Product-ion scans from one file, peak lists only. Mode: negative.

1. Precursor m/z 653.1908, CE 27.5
79.9574 25.20
135.0451 4.10
163.0401 45.51
178.0635 49.90
193.0869 44.90
273.0438 100.00
274.0474 6.50

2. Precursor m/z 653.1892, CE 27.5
79.9574 43.09
95.9523 30.20
96.9601 100.00
121.0296 6.10
122.9758 21.30
149.0246 4.90
164.0481 4.80
165.0559 4.60
166.0635 20.80
181.0870 4.90
471.0964 18.40
653.1902 88.82

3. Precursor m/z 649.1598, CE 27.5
79.9574 7.60
96.9601 21.00
162.0323 100.00
163.0356 4.60
177.0556 88.48
471.0962 8.50
649.1566 23.40

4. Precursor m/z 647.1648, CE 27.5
79.9574 45.70
80.9652 4.70
95.9523 22.20
96.9601 99.80
122.9759 29.49
146.0374 41.60
161.0608 11.50
164.0479 30.40
179.0353 6.30
179.0713 26.49
194.0581 6.50
305.0333 5.80
467.0862 45.90
485.1109 5.10
647.1647 100.00

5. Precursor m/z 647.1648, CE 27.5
59.0138 5.80
79.9573 31.20
80.9651 6.40
95.9523 36.50
96.9601 85.79
122.9758 21.70
151.0400 11.20
161.0244 40.80
162.0322 6.10
176.0478 28.71
177.0559 8.60
179.0349 74.51
191.0712 13.00
194.0582 72.31
195.0624 3.90
209.0819 77.10
210.0851 4.80
217.1072 4.00
275.0227 5.10
437.0757 73.78
438.0798 7.20
647.1644 100.00

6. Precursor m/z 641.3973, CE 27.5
61.9883 7.10
164.0480 4.20
179.0716 4.50
301.2171 100.00
302.2205 8.90
641.3979 33.79

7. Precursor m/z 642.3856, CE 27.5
61.9883 100.00

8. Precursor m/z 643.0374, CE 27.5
59.0138 89.21
157.0353 4.20
174.9922 19.30
176.9810 15.80
201.0253 56.01
217.0028 100.00
343.0370 16.30
359.0145 84.52
360.0166 6.50
501.0246 6.10

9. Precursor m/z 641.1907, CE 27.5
79.9574 18.10
80.9652 5.20
164.0479 84.72
165.0511 4.00
179.0714 61.82
191.0563 4.60
259.0280 100.00
260.0316 6.40

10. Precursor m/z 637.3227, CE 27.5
165.1284 20.40
183.1389 92.68
184.1425 4.70
211.1338 5.90
227.1289 100.00
228.1316 6.90
637.3221 5.90

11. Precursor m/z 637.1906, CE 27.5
61.9883 4.20
93.0346 9.40
96.9602 5.20
137.0247 18.30
150.0327 14.00
165.0190 9.80
165.0561 18.80
191.0560 5.20
195.0660 46.70
243.0873 6.80
331.1189 6.20
391.1405 10.30
439.0999 4.80
439.1606 100.00
440.1646 12.81
637.1944 8.50

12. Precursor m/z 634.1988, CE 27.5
61.9883 100.00

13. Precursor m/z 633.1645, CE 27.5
79.9573 6.40
96.9601 100.00
146.0373 4.10
311.0925 4.20
326.1154 4.60
633.1635 41.50

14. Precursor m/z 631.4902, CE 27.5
61.9883 100.00

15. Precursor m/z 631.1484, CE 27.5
79.9573 5.60
96.9600 100.00
309.0764 4.10
324.1002 4.00
631.1486 34.40

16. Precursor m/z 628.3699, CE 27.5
61.9883 100.00
88.0405 9.10

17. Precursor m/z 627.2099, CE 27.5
452.1473 3.80
481.1501 7.80
495.1670 14.79
496.1725 3.00
535.1620 2.00
536.1696 2.80
540.1657 2.50
551.1936 42.70
552.1971 7.80
572.1536 3.30
586.1703 2.70
595.1822 8.90
596.1867 2.10
627.2088 100.00

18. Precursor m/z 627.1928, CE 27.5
59.0134 5.50
71.0134 7.30
79.9570 4.20
80.9652 13.50
85.0290 6.90
93.0341 5.20
96.9595 5.10
108.0217 58.59
109.0297 16.10
113.0239 4.50
152.0115 100.00
153.0173 8.40
153.0920 10.40
163.0393 4.40
191.0559 22.40
429.1024 19.20
447.1147 12.10
547.1432 4.00
583.2023 18.70
627.1845 68.80

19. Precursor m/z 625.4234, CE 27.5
61.9883 8.80
301.2171 100.00
302.2207 7.50
625.4240 87.50

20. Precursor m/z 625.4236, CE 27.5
301.2171 100.00
302.2207 8.40
625.4236 92.68

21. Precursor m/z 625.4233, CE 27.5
301.2170 100.00
302.2203 8.90
625.4235 91.70

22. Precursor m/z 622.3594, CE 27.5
61.9883 100.00

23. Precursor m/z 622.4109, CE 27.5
317.2118 100.00
318.2149 8.60

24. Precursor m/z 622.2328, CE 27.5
59.0138 4.60
61.9883 37.89
99.0447 5.20
149.0608 7.80
151.0761 5.30
171.1177 5.40
182.0406 8.00
183.1390 5.80
189.1285 16.70
233.1180 5.00
277.1081 100.00
278.1107 6.50
281.1218 39.70
448.1841 4.60
559.2364 5.80

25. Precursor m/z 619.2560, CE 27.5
78.9590 4.40
416.1632 13.20
459.1825 100.00
460.1869 9.50
473.1981 15.70
474.2061 7.30
518.1957 47.80
519.2001 6.00
532.2106 9.30
533.2193 83.01
534.2225 11.10
587.2280 5.30
619.2560 76.51

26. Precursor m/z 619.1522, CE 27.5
120.9965 100.00
499.1642 24.00

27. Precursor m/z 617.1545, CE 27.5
79.9574 27.81
80.9652 4.50
95.9523 15.41
96.9601 91.21
122.9758 22.71
146.0374 47.09
161.0608 15.30
162.0327 4.40
164.0479 36.11
177.0555 4.90
179.0714 35.89
275.0234 6.40
437.0757 42.80
617.1544 100.00

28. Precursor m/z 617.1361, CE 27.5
96.9601 100.00
118.9809 5.50
120.9965 49.10
497.1485 19.20

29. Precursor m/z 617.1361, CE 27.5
96.9601 100.00
118.9809 5.50
120.9965 49.10
497.1485 19.20

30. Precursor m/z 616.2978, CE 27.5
59.0138 29.59
61.9883 100.00
509.3107 6.90

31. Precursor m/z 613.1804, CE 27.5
96.9601 100.00
116.9286 4.10

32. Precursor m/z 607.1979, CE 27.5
61.9883 4.20
78.9591 100.00
99.9256 13.90
115.9208 36.30
116.9285 27.91
152.9958 25.81
172.9542 4.80
178.8842 15.60
179.8922 22.90
180.9003 22.71
196.8950 44.80
235.9177 7.70
236.9259 20.20
253.9282 5.90
279.2327 4.90
435.1827 6.00
499.1559 10.40
516.1578 9.20
559.1767 7.00
571.1760 13.31
589.1874 5.90
607.1973 71.48

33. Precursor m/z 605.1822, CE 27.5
78.9590 100.00
96.9696 5.70
99.9257 15.50
115.9207 35.30
116.9285 25.81
150.9803 4.90
152.9959 27.20
178.8843 16.20
179.8922 25.39
180.9001 24.30
196.8948 37.30
235.9178 7.40
236.9257 15.91
253.9284 5.00
277.2173 6.30
496.1324 4.40
497.1408 9.90
514.1409 5.80
557.1584 6.30
569.1616 10.50
587.1730 7.50
605.1815 50.29

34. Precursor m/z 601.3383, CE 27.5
164.0479 100.00
179.0713 86.72

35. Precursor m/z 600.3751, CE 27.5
61.9883 100.00
69.9721 22.30
91.0936 9.10
171.1044 10.10
171.2062 10.00
222.7969 9.70
241.1209 9.60

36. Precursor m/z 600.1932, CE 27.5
61.9883 100.00
96.9602 6.60

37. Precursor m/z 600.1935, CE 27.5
61.9883 100.00
96.9601 8.10

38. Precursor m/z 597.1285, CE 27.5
79.9574 4.80
96.9601 100.00
597.1279 34.69

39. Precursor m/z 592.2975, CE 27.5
61.9883 100.00

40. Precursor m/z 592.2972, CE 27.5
61.9883 100.00

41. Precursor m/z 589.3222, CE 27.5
75.0087 100.00

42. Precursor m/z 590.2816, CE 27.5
61.9883 100.00

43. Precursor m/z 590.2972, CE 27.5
61.9883 100.00
78.9591 20.90
199.1334 4.20
224.0694 6.10
279.1964 8.10
365.2692 55.18

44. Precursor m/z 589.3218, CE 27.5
75.0087 100.00
277.2173 7.70
505.2570 4.80

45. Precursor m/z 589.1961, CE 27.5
58.9960 16.89
102.9859 100.00
120.9964 6.10
163.0071 7.30
545.2055 4.90

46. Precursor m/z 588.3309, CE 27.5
61.9883 11.30
78.9590 22.80
152.9958 13.60
196.0374 5.30
277.2171 100.00
278.2208 6.80
474.2619 8.70
588.3292 39.50

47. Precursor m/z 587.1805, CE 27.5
58.9960 20.61
74.9909 5.80
99.0451 4.70
102.9860 100.00
120.9967 6.10
163.0070 7.90
339.2177 7.50

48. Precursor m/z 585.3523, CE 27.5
61.9883 100.00
78.9590 5.80

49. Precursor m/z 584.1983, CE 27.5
61.9883 100.00

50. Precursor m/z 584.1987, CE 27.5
61.9883 100.00

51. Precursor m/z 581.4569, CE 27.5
279.2327 100.00
280.2375 4.90
301.2165 9.50
581.4557 34.01

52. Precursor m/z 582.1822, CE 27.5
59.0139 5.50
61.9883 100.00

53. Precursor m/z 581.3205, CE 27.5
61.9883 100.00

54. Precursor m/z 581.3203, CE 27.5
61.9883 100.00

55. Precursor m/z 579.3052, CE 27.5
61.9883 100.00

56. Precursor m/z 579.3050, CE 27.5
61.9883 100.00

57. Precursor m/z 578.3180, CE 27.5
61.9883 100.00

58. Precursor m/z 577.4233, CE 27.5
277.2170 100.00
278.2207 6.50
577.4244 38.89

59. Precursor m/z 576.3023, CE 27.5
61.9883 100.00
80.9652 21.00
94.9810 4.80

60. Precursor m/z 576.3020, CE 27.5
61.9883 100.00

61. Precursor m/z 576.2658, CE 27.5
61.9883 100.00
236.0565 13.90

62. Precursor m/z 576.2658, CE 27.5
61.9883 100.00
236.0565 13.90

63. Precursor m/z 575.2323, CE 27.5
59.0138 12.50
61.9883 67.68
151.0764 8.20
154.0096 16.50
171.1178 5.20
189.1284 27.00
209.0643 14.10
233.1180 9.30
277.1079 100.00
278.1110 5.70
297.1163 96.19
298.1211 8.00
299.1321 17.40

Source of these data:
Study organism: Helianthus annuus
Mass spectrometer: Q Exactive
Project: Reference metabolome of Helianthus annuus, several tissues, redundant spectra removed
